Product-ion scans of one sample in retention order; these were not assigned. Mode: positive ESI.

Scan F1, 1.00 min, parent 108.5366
BEGIN PEAKS
(98.5125 : 1.00)
(96.0141 : 0.27)
(87.0031 : 0.25)
(90.9444 : 0.17)
(105.4343 : 0.07)
END PEAKS

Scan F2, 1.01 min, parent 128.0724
BEGIN PEAKS
(110.0686 : 1.00)
(111.0804 : 0.79)
(128.0699 : 0.69)
(102.0430 : 0.66)
(124.0466 : 0.37)
END PEAKS

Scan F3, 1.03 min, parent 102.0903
BEGIN PEAKS
(88.0219 : 1.00)
(79.0341 : 0.97)
(102.0897 : 0.78)
(97.0278 : 0.77)
(90.1273 : 0.60)
(86.0675 : 0.55)
(88.0502 : 0.28)
END PEAKS

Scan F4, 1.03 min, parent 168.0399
BEGIN PEAKS
(151.0947 : 1.00)
(84.9598 : 0.87)
(85.8868 : 0.63)
(151.0074 : 0.56)
(162.0051 : 0.50)
(82.0275 : 0.47)
(143.9968 : 0.43)
(146.1420 : 0.17)
END PEAKS

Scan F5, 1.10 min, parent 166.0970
BEGIN PEAKS
(120.0793 : 1.00)
(124.1086 : 0.71)
(151.0928 : 0.67)
(107.0304 : 0.61)
(150.0561 : 0.56)
(164.0814 : 0.54)
(107.0509 : 0.53)
(146.9915 : 0.48)
(149.0764 : 0.45)
(124.0838 : 0.44)
END PEAKS

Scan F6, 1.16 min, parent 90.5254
BEGIN PEAKS
(88.0217 : 1.00)
(79.0181 : 0.49)
(87.5082 : 0.36)
END PEAKS

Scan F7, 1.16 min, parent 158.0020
BEGIN PEAKS
(158.0005 : 1.00)
(148.9575 : 0.90)
(103.0758 : 0.88)
(116.9812 : 0.81)
(125.0005 : 0.78)
(106.9897 : 0.77)
(86.0969 : 0.65)
(143.0608 : 0.43)
(100.0766 : 0.37)
END PEAKS

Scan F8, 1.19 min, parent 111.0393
BEGIN PEAKS
(86.9994 : 1.00)
(88.0241 : 0.91)
(97.0277 : 0.91)
(99.0133 : 0.88)
(88.0073 : 0.79)
END PEAKS

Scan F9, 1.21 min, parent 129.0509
BEGIN PEAKS
(105.0081 : 1.00)
(129.0497 : 0.98)
(84.0416 : 0.92)
(97.0120 : 0.77)
(112.9592 : 0.75)
(83.0550 : 0.70)
(101.0594 : 0.25)
END PEAKS

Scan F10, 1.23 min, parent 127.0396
BEGIN PEAKS
(108.0434 : 1.00)
(84.9590 : 0.48)
(107.9930 : 0.39)
(85.9624 : 0.33)
END PEAKS

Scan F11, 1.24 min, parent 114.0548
BEGIN PEAKS
(114.0563 : 1.00)
(90.9482 : 0.82)
(100.9396 : 0.58)
END PEAKS

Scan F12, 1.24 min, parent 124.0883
BEGIN PEAKS
(100.5326 : 1.00)
(124.0878 : 0.97)
(102.5396 : 0.88)
(82.0256 : 0.81)
END PEAKS

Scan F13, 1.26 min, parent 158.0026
BEGIN PEAKS
(141.0911 : 1.00)
(139.1107 : 0.71)
(106.9895 : 0.65)
(158.0021 : 0.65)
(118.9438 : 0.61)
(132.9439 : 0.52)
(146.9699 : 0.35)
(125.8309 : 0.31)
END PEAKS

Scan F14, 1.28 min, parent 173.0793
BEGIN PEAKS
(173.0763 : 1.00)
(149.9369 : 0.50)
(116.0757 : 0.48)
(150.0173 : 0.46)
(155.1045 : 0.44)
(113.0586 : 0.41)
(102.9693 : 0.41)
(126.9842 : 0.38)
(132.1041 : 0.37)
(132.0081 : 0.36)
END PEAKS

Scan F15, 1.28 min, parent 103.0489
BEGIN PEAKS
(100.0317 : 1.00)
(79.0182 : 0.43)
(86.0693 : 0.15)
END PEAKS

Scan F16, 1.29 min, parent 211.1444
BEGIN PEAKS
(211.1438 : 1.00)
(195.1233 : 0.97)
(171.0676 : 0.38)
(160.9215 : 0.37)
(177.1025 : 0.31)
(209.2370 : 0.28)
(150.0635 : 0.26)
(161.0174 : 0.26)
(180.0992 : 0.25)
(107.0695 : 0.24)
END PEAKS

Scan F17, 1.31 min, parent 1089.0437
BEGIN PEAKS
(168.0376 : 1.00)
(167.0460 : 0.48)
(167.0280 : 0.46)
(170.0500 : 0.37)
(475.4145 : 0.36)
(166.0788 : 0.34)
(165.0990 : 0.33)
(206.1230 : 0.33)
(170.0733 : 0.32)
(168.0714 : 0.31)
END PEAKS

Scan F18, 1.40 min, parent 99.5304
BEGIN PEAKS
(99.9494 : 1.00)
(99.0433 : 0.78)
END PEAKS

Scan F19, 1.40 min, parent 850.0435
BEGIN PEAKS
(807.9977 : 1.00)
(809.0015 : 0.51)
(850.0321 : 0.27)
(675.9778 : 0.22)
(810.0148 : 0.20)
(248.9204 : 0.17)
(359.9481 : 0.17)
(451.9648 : 0.17)
(521.9458 : 0.17)
(563.9573 : 0.17)
END PEAKS

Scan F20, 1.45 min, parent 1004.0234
BEGIN PEAKS
(943.9927 : 1.00)
(496.2163 : 0.21)
(945.0014 : 0.19)
(338.3914 : 0.19)
(86.0933 : 0.17)
(881.8165 : 0.15)
(245.1461 : 0.14)
(969.0790 : 0.13)
(905.6943 : 0.13)
(600.9869 : 0.12)
END PEAKS

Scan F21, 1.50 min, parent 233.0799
BEGIN PEAKS
(233.0804 : 1.00)
(215.1731 : 0.62)
(169.0172 : 0.49)
(214.0984 : 0.46)
(101.0615 : 0.44)
(215.0302 : 0.42)
END PEAKS

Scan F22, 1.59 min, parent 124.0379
BEGIN PEAKS
(124.0385 : 1.00)
(107.9558 : 0.38)
(106.9893 : 0.37)
(88.0241 : 0.31)
(121.0341 : 0.31)
(78.9439 : 0.29)
END PEAKS

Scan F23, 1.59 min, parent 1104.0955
BEGIN PEAKS
(183.1005 : 1.00)
(184.1026 : 0.32)
(114.9497 : 0.31)
(793.8014 : 0.25)
(1039.9403 : 0.23)
(170.0369 : 0.22)
(1024.3448 : 0.22)
(182.0759 : 0.21)
(182.9541 : 0.20)
(803.9654 : 0.20)
END PEAKS

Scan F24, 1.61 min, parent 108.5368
BEGIN PEAKS
(98.5123 : 1.00)
END PEAKS

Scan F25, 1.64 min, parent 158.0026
BEGIN PEAKS
(128.9511 : 1.00)
(149.9881 : 0.88)
(106.9934 : 0.87)
(141.0913 : 0.81)
(142.9634 : 0.79)
(158.0022 : 0.65)
(139.0755 : 0.57)
END PEAKS

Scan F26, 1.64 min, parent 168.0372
BEGIN PEAKS
(168.0392 : 1.00)
(139.1224 : 0.96)
(144.0016 : 0.83)
(151.0968 : 0.82)
(150.0148 : 0.75)
(139.9772 : 0.73)
(108.0385 : 0.65)
(111.0050 : 0.65)
(162.0077 : 0.65)
(109.0658 : 0.63)
END PEAKS

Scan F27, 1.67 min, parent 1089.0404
BEGIN PEAKS
(168.0355 : 1.00)
(943.9971 : 0.49)
(167.0450 : 0.33)
(303.1198 : 0.32)
(152.0155 : 0.31)
(151.0085 : 0.30)
(815.5107 : 0.26)
(921.6656 : 0.26)
(169.0611 : 0.25)
(479.7847 : 0.25)
END PEAKS

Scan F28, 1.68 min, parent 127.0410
BEGIN PEAKS
(127.0408 : 1.00)
(86.0601 : 0.27)
(84.9609 : 0.06)
(98.9365 : 0.05)
END PEAKS

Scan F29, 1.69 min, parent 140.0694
BEGIN PEAKS
(140.0713 : 1.00)
(82.0238 : 0.89)
(138.0250 : 0.50)
(95.9694 : 0.42)
(116.9619 : 0.13)
END PEAKS

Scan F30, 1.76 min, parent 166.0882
BEGIN PEAKS
(120.0794 : 1.00)
(166.0917 : 0.71)
(106.0251 : 0.66)
(130.9641 : 0.63)
(123.0391 : 0.54)
(125.9854 : 0.51)
(143.9956 : 0.50)
(151.0123 : 0.49)
(124.0799 : 0.48)
(134.9501 : 0.47)
END PEAKS

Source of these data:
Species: Homo sapiens
Mass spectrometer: maXis
This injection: treatment: common beauty products applied; time: week 6; clinical group: healthy; method: C18 positive ESI, maXis Q-TOF; material: skin swab, Armpit
Study: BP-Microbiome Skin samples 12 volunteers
